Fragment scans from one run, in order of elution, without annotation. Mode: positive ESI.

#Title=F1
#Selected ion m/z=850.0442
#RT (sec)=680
ProductMz  rel. int.
=====================
175.993    8
185.948    7
212.916    5
245.937    12
246.921    7
317.940    5
319.930    4
469.969    5
655.965    6
675.978    10
808.000    100
809.003    19
810.004    5
850.049    16

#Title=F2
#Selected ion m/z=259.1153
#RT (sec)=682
ProductMz  rel. int.
=====================
129.052    11
150.996    12
187.915    6
187.933    8
200.931    9
205.021    12
225.894    13
230.251    11
257.084    7
259.112    100

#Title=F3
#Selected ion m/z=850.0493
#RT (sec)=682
ProductMz  rel. int.
=====================
175.985    4
243.942    6
245.935    11
246.925    4
543.959    4
675.976    12
807.999    100
809.008    16
850.045    12

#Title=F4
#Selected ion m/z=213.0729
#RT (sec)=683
ProductMz  rel. int.
=====================
89.063     32
90.903     45
126.086    10
131.930    24
151.100    13
165.956    39
167.950    22
186.185    30
195.121    27
207.092    30
213.075    100

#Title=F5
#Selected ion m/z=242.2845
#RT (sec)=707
ProductMz  rel. int.
=====================
85.100     10
141.124    2
159.846    3
242.282    100

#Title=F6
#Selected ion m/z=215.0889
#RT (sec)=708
ProductMz  rel. int.
=====================
214.069    5
214.141    6
214.227    10
215.089    100

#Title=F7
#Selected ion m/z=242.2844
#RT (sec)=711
ProductMz  rel. int.
=====================
172.516    4
242.285    100

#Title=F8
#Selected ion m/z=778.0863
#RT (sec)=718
ProductMz  rel. int.
=====================
117.094    16
182.973    6
184.071    6
196.145    5
235.975    7
236.957    5
241.943    5
243.940    17
244.926    9
245.919    7
245.935    7
299.936    5
315.944    9
327.981    7
355.950    7
419.991    6
449.965    9
521.969    7
561.975    10
693.990    100
694.997    31
736.037    31

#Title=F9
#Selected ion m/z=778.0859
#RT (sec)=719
ProductMz  rel. int.
=====================
93.018     6
120.080    6
153.002    9
155.989    7
173.997    7
180.972    8
184.073    9
225.929    9
241.947    8
243.946    17
244.932    7
253.988    7
297.932    9
316.280    7
429.949    16
449.947    7
541.955    8
581.980    6
693.992    100
694.999    9
736.025    18
737.059    8

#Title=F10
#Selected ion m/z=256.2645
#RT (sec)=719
ProductMz  rel. int.
=====================
149.140    4
233.933    7
239.152    7
256.264    100

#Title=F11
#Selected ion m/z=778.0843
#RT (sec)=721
ProductMz  rel. int.
=====================
146.918    4
184.075    8
186.127    5
225.928    6
243.942    10
246.920    4
354.755    5
429.955    11
449.957    13
537.482    4
541.955    6
561.975    13
693.989    100
694.989    12
736.037    20
778.075    4

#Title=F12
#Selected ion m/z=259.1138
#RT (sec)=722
ProductMz  rel. int.
=====================
225.885    10
252.949    10
257.096    13
257.264    22
259.114    100

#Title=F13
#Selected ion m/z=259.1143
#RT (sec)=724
ProductMz  rel. int.
=====================
103.096    12
201.075    12
259.116    100

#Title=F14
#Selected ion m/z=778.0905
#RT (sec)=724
ProductMz  rel. int.
=====================
153.001    6
180.974    6
184.071    11
236.952    5
241.944    7
243.944    8
244.924    5
245.936    4
265.014    5
297.935    5
314.268    5
314.297    4
337.970    4
338.927    5
357.954    4
537.499    5
579.988    11
693.992    100
694.992    14
735.992    7
736.044    13
737.042    5

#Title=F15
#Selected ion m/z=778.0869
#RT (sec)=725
ProductMz  rel. int.
=====================
175.131    5
176.980    5
182.971    7
184.074    17
203.108    6
210.918    5
243.945    22
244.930    6
248.919    5
267.992    5
298.914    5
315.940    6
401.961    5
429.948    10
467.962    5
473.316    6
561.978    12
693.990    100
695.002    17
733.467    5
736.032    20
737.042    9

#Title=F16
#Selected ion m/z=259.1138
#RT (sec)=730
ProductMz  rel. int.
=====================
205.122    10
236.872    9
259.112    100

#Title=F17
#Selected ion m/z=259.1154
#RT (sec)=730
ProductMz  rel. int.
=====================
230.241    4
236.884    11
259.115    100

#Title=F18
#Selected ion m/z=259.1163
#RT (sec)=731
ProductMz  rel. int.
=====================
171.112    37
240.267    100

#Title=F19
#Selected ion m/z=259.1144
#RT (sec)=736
ProductMz  rel. int.
=====================
96.091     6
137.060    8
189.862    8
240.263    8
259.118    100

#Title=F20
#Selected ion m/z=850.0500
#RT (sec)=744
ProductMz  rel. int.
=====================
245.939    6
311.294    5
675.975    11
693.996    5
808.002    100
809.001    21
850.047    15

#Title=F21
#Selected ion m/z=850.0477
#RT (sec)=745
ProductMz  rel. int.
=====================
243.939    5
245.936    6
246.920    5
247.932    5
675.978    4
808.000    100
809.004    21
850.041    10

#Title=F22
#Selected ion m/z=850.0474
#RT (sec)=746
ProductMz  rel. int.
=====================
182.969    4
227.922    5
243.941    6
245.943    12
246.924    9
283.262    6
319.936    8
451.960    4
523.950    6
543.959    4
675.975    13
808.000    100
809.001    21
809.999    6
850.049    9

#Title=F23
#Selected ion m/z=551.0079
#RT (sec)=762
ProductMz  rel. int.
=====================
74.938     12
95.011     24
115.963    92
133.972    99
151.980    13
184.956    17
212.916    17
246.918    16
247.931    71
250.909    13
259.934    13
480.996    46
481.992    17
497.471    15
526.995    32
527.495    32
527.993    100
528.495    19
528.992    31
536.998    71
538.003    24
538.502    14

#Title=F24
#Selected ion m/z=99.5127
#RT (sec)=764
ProductMz  rel. int.
=====================
86.983     4
87.004     45
88.004     9
96.010     100
97.011     40
98.007     9

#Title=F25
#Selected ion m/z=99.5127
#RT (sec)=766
ProductMz  rel. int.
=====================
87.006     40
88.005     32
96.008     43
96.126     11
97.011     100
98.006     9

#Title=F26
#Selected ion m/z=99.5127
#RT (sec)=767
ProductMz  rel. int.
=====================
87.005     72
88.005     57
96.009     37
97.010     100
98.008     26

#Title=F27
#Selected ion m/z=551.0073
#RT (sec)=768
ProductMz  rel. int.
=====================
95.009     39
115.964    52
117.959    45
133.972    41
245.934    15
247.930    40
248.925    12
250.915    22
321.925    14
424.997    14
433.940    12
471.990    28
472.996    14
480.988    46
497.475    13
526.993    14
527.996    100
528.494    24
528.994    23
536.996    100
537.505    22
537.999    35

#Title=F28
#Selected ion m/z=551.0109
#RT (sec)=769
ProductMz  rel. int.
=====================
74.939     16
95.010     25
115.964    86
117.960    39
133.975    87
135.970    20
151.983    26
245.938    16
247.933    43
250.907    19
299.927    18
469.484    20
471.987    40
480.988    89
497.484    17
527.995    95
528.488    31
528.994    32
529.510    21
536.999    100
537.991    26
539.500    24

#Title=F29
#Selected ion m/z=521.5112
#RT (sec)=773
ProductMz  rel. int.
=====================
251.945    10
268.925    8
292.926    9
324.770    10
357.819    9
395.481    28
423.487    9
433.942    13
442.484    39
444.043    9
451.491    100
451.994    33
460.503    13
463.002    15
498.497    57
498.759    11
498.990    15
507.498    99
507.997    37
508.563    9
516.517    11
519.001    13

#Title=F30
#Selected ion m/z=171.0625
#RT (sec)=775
ProductMz  rel. int.
=====================
83.085     12
89.939     9
98.988     9
112.930    10
113.966    10
128.952    6
130.006    9
130.965    3
134.995    17
135.050    10
147.988    8
148.975    11
150.010    5
159.189    13
161.966    6
162.012    6
167.969    9
171.062    100

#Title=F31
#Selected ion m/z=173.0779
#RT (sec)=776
ProductMz  rel. int.
=====================
84.956     4
85.944     6
88.015     6
89.938     8
92.901     4
107.951    10
118.984    7
121.962    7
122.018    22
131.932    6
132.004    18
134.054    6
148.978    46
149.937    6
150.016    27
150.922    3
152.951    6
159.969    3
167.954    12
173.078    100

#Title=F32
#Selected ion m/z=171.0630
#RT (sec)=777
ProductMz  rel. int.
=====================
84.961     19
85.937     7
88.955     7
97.971     6
102.010    9
102.971    6
106.965    7
110.033    6
110.913    10
111.118    9
113.963    16
131.973    9
143.958    11
146.956    14
146.980    16
148.975    24
154.970    8
171.064    100

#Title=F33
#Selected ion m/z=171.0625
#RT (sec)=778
ProductMz  rel. int.
=====================
80.997     11
88.954     23
89.938     10
105.953    10
107.949    9
113.968    14
117.979    6
122.973    20
130.008    25
131.975    42
146.956    8
146.981    10
148.021    13
148.974    30
149.982    16
150.010    10
171.064    100

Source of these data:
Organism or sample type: Homo sapiens
Mass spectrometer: maXis
Sample: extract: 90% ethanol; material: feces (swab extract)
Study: AMG 500 09202016
